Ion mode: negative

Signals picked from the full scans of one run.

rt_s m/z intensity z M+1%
583 164.838 1.3e1 - -
584 115.922 3.6e1 - -
584 197.811 3.3e1 - -
584 134.989 8.1e0 - -
585 151.872 9.1e0 - -
585 174.881 9.1e0 - -
585 100.929 2.0e1 - -
585 129.871 8.1e0 - -
586 118.930 1.2e1 - -
586 205.837 1.0e1 - -
586 197.805 3.1e1 - -
586 188.842 5.6e0 - -
587 195.812 2.7e1 - -
587 134.897 2.3e1 - -
587 218.867 6.1e0 - -
587 146.940 1.2e1 - -
588 117.925 2.6e1 - -
588 309.177 4.1e0 - -
588 170.832 1.9e1 - -
588 162.982 1.2e1 - -
589 125.871 4.1e1 - -
589 101.938 9.1e0 - -
589 179.840 8.1e0 - -
589 199.805 2.0e1 - -
589 187.980 4.1e0 - -
590 117.930 2.4e1 - -
590 368.981 2.1e1 - -
590 104.926 3.0e0 - -
590 162.984 1.5e1 - -
590 125.926 1.4e1 - -
590 134.985 1.0e1 - -
590 178.975 1.0e1 - -
591 173.873 1.4e1 - -
591 395.248 8.1e0 - -
591 122.893 1.4e1 - -
592 137.011 3.4e1 - -
593 272.793 5.1e0 - -
593 218.998 3.0e0 - -
593 368.973 3.1e1 - -
593 405.266 3.0e1 - -
